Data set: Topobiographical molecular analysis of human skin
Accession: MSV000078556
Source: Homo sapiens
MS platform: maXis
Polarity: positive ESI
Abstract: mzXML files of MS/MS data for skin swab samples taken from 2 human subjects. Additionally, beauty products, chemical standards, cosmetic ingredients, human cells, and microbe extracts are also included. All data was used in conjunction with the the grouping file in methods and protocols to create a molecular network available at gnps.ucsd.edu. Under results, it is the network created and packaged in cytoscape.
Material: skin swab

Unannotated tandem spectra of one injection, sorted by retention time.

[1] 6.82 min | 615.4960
598.4575:62 597.4565:100 416.2505:13 415.2528:54 346.2000:10 316.2928:15 315.2842:29 272.2720:9 271.2686:24 265.1632:10 221.1357:25 184.2057:8 177.1112:51 133.0860:31

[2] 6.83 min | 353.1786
335.2168:49 334.3037:47 332.3074:47 331.3064:65 317.2668:47 309.1706:44 297.1556:44 291.2052:44 272.2599:47 152.1017:100 151.0953:84 144.0741:49 133.0900:47 117.0732:51

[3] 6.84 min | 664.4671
664.4661:100 653.4024:13 574.3424:16 548.0676:16 513.4628:16 365.1318:18 354.1917:13 291.9385:18 283.2605:23 261.1336:14 214.0788:14 157.1217:20 142.0718:14 95.0860:14

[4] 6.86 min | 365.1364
365.1349:100 342.1390:4 318.9474:5 256.2059:4 244.1068:4 243.1052:4 219.0965:4 157.1017:4 119.0671:5 116.9656:4

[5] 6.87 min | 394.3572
378.3235:6 377.3251:25 353.1855:3 288.1256:2 215.0191:2 196.1278:11 195.1737:2 195.1223:100 189.0918:2 177.1104:5 152.1474:2 151.0968:5 133.0844:14 107.0712:2

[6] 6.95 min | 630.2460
630.2377:100 628.4625:30 628.2822:23 550.0615:23 522.2535:24 500.3965:30 391.2155:25 299.1571:24 295.1643:23 254.1386:24 221.1467:22 208.1454:23 149.0539:26 142.9333:22

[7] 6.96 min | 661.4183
661.4153:100 659.5109:11 658.5128:11 641.4386:11 640.4324:11 492.2647:11 462.2519:10 377.2053:28 363.1836:13 337.1009:14 263.1361:9 222.1115:21 150.0515:14 139.0501:9

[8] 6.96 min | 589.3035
589.2979:100 546.3612:15 510.4208:8 469.3529:23 429.2515:11 371.8008:8 339.2917:8 263.8879:8 221.0789:9 193.1297:9 188.1038:8 174.1577:8 142.9834:9 126.1017:8

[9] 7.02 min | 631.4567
631.4529:100 629.5002:18 629.2378:99 628.3000:24 622.9299:24 581.3918:20 553.4322:35 525.6666:19 503.2959:21 410.1442:18 409.1249:32 261.1105:49 177.1138:19 133.0868:26

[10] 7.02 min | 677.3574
677.3528:100 675.4897:9 626.9490:10 577.4189:12 557.3963:29 428.2137:10 366.1328:24 365.1333:70 338.1010:11 337.1038:39 283.1176:9 267.0753:10 204.1463:10 95.0860:10

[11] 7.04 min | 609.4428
609.4363:100 607.7285:11 603.8822:14 603.4377:10 602.4467:11 600.9153:11 565.6133:10 532.3840:13 531.3900:26 524.8281:9 505.3720:10 490.9682:11 430.7599:10 222.1175:14

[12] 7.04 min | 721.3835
721.3803:100 602.4322:10 601.4296:28 527.0942:8 523.3807:8 425.0065:8 309.1320:8 308.2378:8 305.1773:8 265.2588:8 256.7187:9 189.0674:9 166.0881:9 133.0828:8

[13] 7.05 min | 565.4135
565.4118:100 559.3796:12 557.3968:27 557.3597:9 556.8976:25 333.1778:7 309.2790:7 294.6863:9 287.1515:8 261.0982:7 177.1059:10 124.0803:15 115.1110:8 102.0688:7

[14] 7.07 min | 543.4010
543.3980:100 537.8591:11 537.3790:7 535.8849:11 535.3848:12 534.8828:28 526.3715:6 492.3608:8 439.2485:6 436.7935:6 327.7604:9 133.0857:16 123.1190:5 103.0373:6

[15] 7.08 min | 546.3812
546.3760:100 544.3980:24 543.8997:83 543.3958:55 542.7887:12 537.8636:18 536.3865:14 535.3804:34 534.8875:22 526.4971:11 317.7045:11 136.0399:11 133.0890:22 102.0689:12

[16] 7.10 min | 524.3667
524.3593:100 522.3820:17 522.2579:20 521.8904:98 521.3843:82 515.8487:46 515.3509:83 513.8730:18 513.3723:77 512.8655:64 415.2750:22 414.7628:35 133.0846:29 124.0803:24

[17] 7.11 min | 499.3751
499.3719:100 497.3611:12 493.8370:12 493.3322:21 492.3552:9 491.8592:12 491.3591:41 490.8589:85 482.3475:8 439.2035:7 392.7480:7 320.1771:12 177.1095:11 133.0864:11

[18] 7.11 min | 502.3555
502.3492:95 500.3722:22 499.8723:100 499.3704:66 493.8327:49 493.3345:63 491.8644:29 491.3597:73 490.8610:91 439.1989:23 421.1962:44 395.2242:20 393.2527:17 133.0851:29

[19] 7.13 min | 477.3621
477.3575:67 471.8240:22 471.3223:38 469.8440:22 469.3457:24 468.8466:100 460.3334:9 373.7202:8 373.2157:7 370.7338:6 362.7211:6 362.2214:9 337.1060:5 133.0842:10

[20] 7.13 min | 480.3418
480.3366:82 477.8598:66 477.3658:61 472.8188:25 472.3235:29 471.8236:79 471.3184:89 469.8531:23 469.3422:85 468.8461:100 373.2089:18 329.2663:23 285.2768:20 221.1380:19

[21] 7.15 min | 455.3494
455.3446:44 449.8105:32 449.3094:75 447.8331:18 447.3316:40 446.8326:100 438.3211:9 351.7028:10 351.1967:18 349.2320:9 348.7253:13 340.2123:9 188.0954:8 133.0860:8

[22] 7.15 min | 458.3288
456.3472:14 455.8465:23 455.1894:13 450.3260:15 449.8090:47 449.3076:100 447.8398:23 447.3334:30 446.8266:20 254.1411:16 210.1196:17 177.1111:11 133.0862:14 102.0681:16

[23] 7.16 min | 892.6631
892.6560:100 889.5890:6 881.8762:7 876.6309:8 875.6141:11 565.3384:7 474.2358:7 459.0541:7 439.3141:7 411.1039:8 259.1738:7 195.1542:11 133.0876:8

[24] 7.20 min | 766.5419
766.5348:100 763.5861:9 762.5878:17 644.1297:5 572.5756:5 571.8574:5 329.2336:7 266.1693:6 263.7648:5 246.9415:5 182.9772:6 170.0936:6 135.1137:5 133.0854:6

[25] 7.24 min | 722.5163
722.5088:100 719.4778:7 718.5568:10 700.9303:6 527.3176:7 427.0375:6 337.1047:6 269.7362:6 201.1320:6 173.1141:6 145.0623:6 133.0854:10 108.0863:6 99.0582:7

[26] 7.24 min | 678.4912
678.4849:100 675.5398:7 674.5226:5 658.4990:7 465.2047:7 464.3175:5 366.1466:12 365.1342:26 350.3256:5 337.1047:28 257.1551:5 243.1523:5 113.0574:5 99.0444:5

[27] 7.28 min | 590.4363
590.4353:100 587.4988:12 509.2457:8 498.3484:9 494.8129:10 348.1450:9 339.1157:9 283.2367:8 246.8262:10 209.1880:8 191.1811:9 177.0953:8 129.0907:8 117.0926:8

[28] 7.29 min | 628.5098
613.4756:19 612.4783:42 611.4697:100 415.2567:16 343.0111:15 329.3041:17 313.8726:17 285.2804:28 283.2655:22 265.1535:30 177.1125:27 143.1235:16 133.0873:47 127.1463:16

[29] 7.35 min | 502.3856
500.4057:46 500.0096:68 484.3858:57 468.2633:89 451.2377:96 449.3013:100 440.1528:75 417.8153:68 357.2177:79 284.2715:79 283.2668:75 282.0735:79 245.1361:68 141.1137:71

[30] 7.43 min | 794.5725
794.5626:100 791.6144:14 788.9242:12 714.7840:14 413.1830:15 377.1366:14 345.9115:15 308.0982:15 284.2614:14 283.2649:20 251.0734:13 249.8935:13 231.1047:13 173.1540:13

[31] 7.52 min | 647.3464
647.3421:100 645.4211:10 544.3691:7 528.4100:11 527.3895:15 414.1943:7 395.3912:7 385.8078:8 366.1410:7 355.8026:8 337.1043:32 239.0842:7 208.1427:6 113.0618:6

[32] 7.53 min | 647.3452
647.3427:100 644.9479:9 592.7072:8 567.4550:11 528.3861:23 527.3891:18 365.1296:10 337.1050:32 303.2320:8 287.1396:10 265.1714:8 221.1408:9 220.9339:8 161.1167:8

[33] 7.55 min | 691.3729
691.3651:100 689.4984:19 683.9647:8 681.9825:7 681.4810:7 591.4287:8 572.4186:9 571.4222:16 365.1385:9 281.1259:6 221.1330:9 189.2370:6 177.1118:9 133.0869:6

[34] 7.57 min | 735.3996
735.3944:100 733.1326:7 732.5961:8 720.5098:9 634.4516:14 616.4484:8 616.4298:12 615.4457:39 367.1421:9 265.1035:7 249.1681:8 239.1160:7 234.0671:7 178.1154:9

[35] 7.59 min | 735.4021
735.3967:100 655.4893:7 634.4576:11 633.4673:8 617.4423:8 616.4496:9 615.4398:28 578.3757:8 496.8272:8 493.3148:6 451.8546:6 365.1399:11 292.2070:6 237.2106:6

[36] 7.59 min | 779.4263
779.4228:100 776.4985:8 732.5029:8 701.5153:9 699.5200:10 679.4731:12 678.4871:15 660.4755:10 659.4686:27 615.1373:8 568.3641:9 366.1409:8 169.0711:8 134.0828:9

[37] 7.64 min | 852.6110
852.6105:100 850.6208:10 849.6600:11 848.6602:14 838.4393:6 785.6714:7 688.8239:6 571.3677:7 442.2259:9 441.2310:6 340.2806:6 285.1923:8 195.0988:7 174.1626:7

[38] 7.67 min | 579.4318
579.4285:100 573.9517:9 571.9247:10 570.9166:24 463.2474:9 441.2266:17 388.2874:8 366.1399:8 333.1886:13 299.2464:9 294.0757:11 252.1678:11 133.0839:13 101.0669:8

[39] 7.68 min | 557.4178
557.4130:100 554.4725:13 553.4288:12 551.8807:15 551.3802:14 549.8983:18 549.4016:29 548.8990:61 436.7788:19 373.1013:12 372.1044:26 371.1014:22 342.7758:11 133.0836:13

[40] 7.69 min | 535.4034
535.3987:100 529.8610:11 529.3691:36 527.8996:34 527.3886:30 526.8845:52 417.6610:10 413.2891:10 365.1249:10 353.2197:9 313.3123:10 299.9039:9 158.9613:9 133.0856:13

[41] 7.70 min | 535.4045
535.4039:100 529.8696:9 529.3627:23 527.8939:25 527.3882:25 526.8869:35 500.4723:6 415.7536:6 406.2655:6 295.6898:8 221.1350:6 143.0879:5 133.0868:12 124.0782:6

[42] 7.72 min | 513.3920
513.3871:100 510.4028:8 508.3560:10 507.8530:24 507.3500:30 505.8774:15 505.3745:63 504.8739:70 377.2130:8 328.2604:6 298.1605:7 221.1369:10 206.1109:6 133.0841:12

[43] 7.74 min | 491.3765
491.3727:100 486.3393:17 485.8421:14 485.3390:54 483.8608:16 483.3632:53 482.8619:78 451.3302:10 373.2092:12 371.7312:10 224.1339:9 177.1129:17 133.0893:19 113.1336:14

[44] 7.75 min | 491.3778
491.3734:70 485.8377:25 485.3369:21 483.8646:32 483.3637:62 482.8586:100 373.7066:11 370.7391:14 362.2274:13 309.1775:10 265.1737:11 198.0481:10 133.0809:9 102.0647:10

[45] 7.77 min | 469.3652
469.3616:100 463.8257:29 463.3253:62 461.8500:21 461.3477:68 460.8498:73 452.8354:12 351.7025:13 351.1970:20 340.2122:19 313.2988:11 265.1700:13 177.1098:14 141.1140:18

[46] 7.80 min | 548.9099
548.9120:100 546.4024:16 542.8728:25 542.3705:17 541.4077:19 540.9023:56 540.3986:53 539.8972:76 530.4774:16 406.7406:16 361.9868:19 254.1607:21 133.0881:28 102.0699:18

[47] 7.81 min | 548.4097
548.4073:100 542.8645:11 542.3638:22 540.8901:12 540.3970:15 539.8925:26 499.7736:9 374.3192:11 354.7753:9 337.0993:10 318.2092:12 177.1076:9 173.1461:10 135.0997:10

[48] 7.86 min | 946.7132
946.7008:100 943.9966:6 930.6901:6 929.6638:13 926.6964:6 679.4279:6 502.1949:5 485.2529:9 473.9206:7 367.1459:5 270.9787:6 133.0947:6 111.0792:5 99.0529:6

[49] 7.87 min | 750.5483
750.5402:100 747.5963:8 746.5949:15 670.4303:8 414.8256:8 347.2717:11 299.2465:8 272.1959:9 245.9492:7 221.1379:8 207.0226:8 179.1411:8 135.1023:7 134.1196:8

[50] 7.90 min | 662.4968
662.4896:100 659.5364:12 658.5342:7 655.1822:7 599.8826:5 376.1990:5 337.1092:6 308.2274:5 289.2330:5 261.2042:5 247.8798:5 228.1252:6 217.1749:7 145.1230:13

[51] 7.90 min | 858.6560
858.6474:100 857.0040:9 841.6321:6 824.8116:7 793.5717:6 754.6813:6 745.1047:6 618.9597:6 503.3092:6 330.8664:6 233.1706:6 182.0506:8 107.0656:6 95.0879:6

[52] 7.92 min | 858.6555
858.6498:100 843.6447:6 842.6244:13 841.6177:13 793.8349:4 591.3525:6 515.1038:3 514.7474:4 500.0051:3 309.1913:3 253.8755:5 239.1589:3 182.0882:3 133.0882:4

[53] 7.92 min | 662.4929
662.4891:100 659.5228:16 658.5665:10 641.5194:9 569.0703:11 439.3605:9 365.1404:15 337.1051:15 333.3083:9 267.8491:12 217.1792:9 177.1001:9 175.1330:9 95.0860:10

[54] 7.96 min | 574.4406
574.4379:100 572.4962:9 554.4642:5 523.2776:12 519.8796:9 495.2283:8 457.3352:8 450.4142:9 393.9018:9 333.1703:8 331.1846:8 233.0825:8 133.0900:9

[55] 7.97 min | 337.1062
337.1051:100 335.1327:4 311.8658:4 160.0609:4 107.9685:5

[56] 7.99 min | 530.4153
530.4091:100 528.3546:11 527.4684:11 487.3228:14 450.3898:14 368.1482:13 311.2820:13 289.2372:12 249.1271:14 239.1481:12 233.9088:11 227.1083:12 141.1136:13 119.0801:15

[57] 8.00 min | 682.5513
682.5475:100 667.5255:9 666.5190:13 665.5239:30 415.2587:6 365.1347:20 353.2130:6 339.3183:7 337.1037:14 264.1686:5 221.1334:5 188.9115:5 133.0867:9 111.1147:6

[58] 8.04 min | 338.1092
338.1087:100 120.0889:20 107.9726:18

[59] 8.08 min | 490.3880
490.3846:45 484.8484:29 484.3510:56 483.3681:18 482.8751:30 482.3709:66 481.8691:100 272.1962:30 270.2155:18 243.1756:19 231.1982:15 214.1530:18 173.1563:37 115.1115:16

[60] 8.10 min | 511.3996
511.3976:100 504.8490:5 494.4252:9 493.4086:15 485.7955:5 465.3801:6 429.8071:6 349.2251:5 221.1377:5 209.1217:5 179.1197:6 176.0253:5 141.1584:6 133.0841:5

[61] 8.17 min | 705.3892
705.3792:100 606.4520:8 601.4349:10 587.4363:8 585.4294:42 397.1877:10 366.1382:19 365.7147:7 365.1337:70 239.1620:7 223.1260:7 221.0757:7 123.0813:8 95.0879:7

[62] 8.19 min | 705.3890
705.3838:100 626.5040:11 625.4897:7 604.4585:7 601.4232:7 587.4405:11 586.4385:10 585.4319:26 582.4806:7 581.4206:7 452.7213:6 365.1363:46 337.1013:6 239.0807:10

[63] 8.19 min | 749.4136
749.4111:100 661.3423:9 648.4965:15 630.4611:14 629.4610:52 585.4355:9 365.1360:8 309.1272:11 298.7343:9 265.1013:9 233.1707:10 214.1544:13 173.1514:16 115.1110:9

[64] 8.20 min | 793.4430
793.4349:100 713.5568:8 705.3845:12 693.5004:12 692.5054:12 675.5070:12 674.4761:9 673.4860:19 671.6147:8 670.5486:11 629.4655:8 439.3107:9 229.2076:9 133.0878:11

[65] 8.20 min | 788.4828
785.6053:7 706.3894:8 705.3801:13 694.3563:8 693.4965:13 692.4996:41 691.4967:100 688.5460:7 673.4860:22 409.2805:8 267.1793:6 221.1970:7 195.0657:8 184.0789:8

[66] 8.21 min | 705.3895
705.3843:100 696.0125:5 625.4893:8 604.4495:6 601.4467:7 586.4341:15 585.4335:35 366.1396:7 365.1338:42 337.2728:5 283.1061:5 249.2308:5 239.0845:7 221.1467:6

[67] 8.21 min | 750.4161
750.4123:100 669.5182:12 630.4579:31 629.4614:80 449.3180:13 365.1363:18 321.2703:9 270.2231:13 269.7236:17 237.0741:9 231.1909:12 174.1575:14 173.1513:21 115.0761:9

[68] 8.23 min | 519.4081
519.4031:35 513.8700:26 513.3697:10 511.8959:26 511.3955:43 510.8873:100 406.3335:11 272.1927:9 269.7217:16 241.2031:11 214.1525:15 182.0882:9 173.1546:19 115.1103:19

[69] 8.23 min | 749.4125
749.4091:100 743.5510:9 669.5118:11 649.4777:10 648.4775:8 630.4570:14 629.4608:45 405.3163:7 365.7833:7 270.7202:7 269.7164:12 243.1696:7 195.0740:7 173.1522:12

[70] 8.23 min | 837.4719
835.6044:41 757.5778:55 749.4094:54 738.5250:46 737.5330:64 736.5367:100 735.5148:50 718.5228:39 717.5138:68 365.1258:46 277.2293:38 256.0534:38 203.0654:41 101.0590:43

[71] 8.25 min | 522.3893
522.3834:100 520.4087:64 519.9070:41 519.4062:79 513.8714:65 513.3709:87 512.3962:26 511.3962:59 510.8922:59 269.7233:45 243.1733:47 173.1531:97 117.0914:37 115.1096:29

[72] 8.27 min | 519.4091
519.4039:93 513.8756:31 513.3678:44 511.8943:23 511.3964:66 510.8909:100 405.3173:12 298.7364:13 269.7175:16 243.1748:9 231.1964:13 214.1576:9 173.1524:25 115.1118:16

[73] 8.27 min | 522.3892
522.3841:100 520.4069:22 519.9057:68 519.4035:43 514.3720:40 513.8710:79 513.3709:80 511.8940:40 511.3939:74 510.8926:86 272.1995:17 231.1947:20 173.1532:47 115.1125:54

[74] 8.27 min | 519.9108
519.9065:49 513.8738:37 513.3704:59 511.8986:35 511.3915:70 510.8903:100 301.2166:16 298.7374:22 269.7188:20 231.1973:22 214.1556:18 173.1528:55 117.0917:13 115.1131:18

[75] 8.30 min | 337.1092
337.1042:100 335.1863:2 335.1221:4 319.8110:3 311.0963:3 246.0365:3 181.0621:4 158.9638:3 151.1047:3 116.9743:3 107.9665:6

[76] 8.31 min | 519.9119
513.8751:27 513.3709:41 512.3980:14 511.8954:26 511.3935:32 510.8929:100 299.2350:12 270.2213:12 269.7173:21 233.1740:15 231.1972:14 173.1545:49 117.0920:18 115.1106:24

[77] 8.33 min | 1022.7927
1022.7808:45 1020.7767:100 1020.5424:8 1019.7438:6 1003.7674:8 573.3944:8 377.0864:8 290.2356:11 289.2319:6 284.9322:8 258.9085:7 231.1981:9 173.1569:10 113.0977:8

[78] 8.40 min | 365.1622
244.1098:81 217.0941:77 207.2055:100 149.0247:73

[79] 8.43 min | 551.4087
551.4083:100 549.4300:52 548.9258:94 548.4247:75 542.8926:42 542.4498:15 542.3936:37 540.9136:29 540.4152:62 539.9142:90 298.7394:17 243.1721:15 173.1547:48 115.1108:27

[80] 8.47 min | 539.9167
539.9137:100 301.2168:22 299.2421:19 298.7386:23 291.2168:18 289.2338:27 269.7184:31 233.1747:37 231.1954:37 214.1563:38 185.1345:24 175.1307:21 173.1517:81 115.1117:62

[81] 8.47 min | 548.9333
548.9272:83 542.8940:30 542.3907:49 541.4252:13 540.9230:17 540.4134:98 539.9136:100 298.7380:16 243.1756:13 231.1952:24 174.1567:10 173.1539:57 117.0920:24 115.1123:25

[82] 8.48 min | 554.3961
554.3883:36 552.4104:18 551.9088:38 551.4059:100 551.0646:9 550.9014:38 542.8926:20 542.3887:11 485.3496:7 301.7154:9 272.1960:7 243.1745:16 233.1754:9 173.1531:15

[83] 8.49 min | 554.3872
554.3844:32 552.4062:14 551.9077:63 551.4059:100 550.9029:82 543.3916:19 542.8971:27 542.3862:13 330.2411:8 289.2357:7 272.1994:7 243.1798:10 173.1525:12 115.1136:16

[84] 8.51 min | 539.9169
539.9115:100 463.3518:16 405.3110:21 298.7383:52 272.1970:31 270.2202:21 269.7205:21 243.1803:19 241.1975:21 233.1740:32 231.1958:58 173.1535:80 117.0908:17 115.1124:57

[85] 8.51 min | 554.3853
554.3836:45 552.3954:22 551.9067:62 551.3997:100 550.9030:47 543.3920:36 542.8940:12 542.3926:23 446.3127:10 301.2135:12 272.1980:16 243.1765:11 214.1504:15 173.1539:32

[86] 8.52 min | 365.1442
363.1963:62 345.2389:69 243.0966:100 107.0389:66

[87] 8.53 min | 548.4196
548.4274:98 543.3860:13 542.8884:25 542.3934:18 540.9149:17 540.4164:42 539.9139:100 357.2878:10 347.2787:11 327.7663:17 231.1949:10 175.1351:18 173.1520:42 115.1136:17

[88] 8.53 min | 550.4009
550.3962:25 548.4247:100 543.3947:17 542.8918:21 542.3887:55 540.9169:32 540.4119:62 539.9100:64 289.2402:15 272.1956:13 233.1749:15 214.1533:18 173.1521:34 115.1102:16

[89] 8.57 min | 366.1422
366.1385:100 243.1043:15 175.0269:9 134.9982:10 107.9664:13 105.0346:12

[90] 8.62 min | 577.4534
577.4490:100 572.4109:7 571.9182:14 569.9328:13 569.4365:39 568.9316:42 356.7881:6 301.2244:6 298.7415:7 243.1727:6 231.1980:7 175.1355:8 173.1531:9 115.1100:6

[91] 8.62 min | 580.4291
580.4274:100 578.4462:87 577.9471:86 577.4426:97 571.4103:40 569.9386:34 569.4384:37 568.9319:60 298.7358:27 269.7191:21 243.1749:23 231.1924:35 214.1548:27 173.1547:41
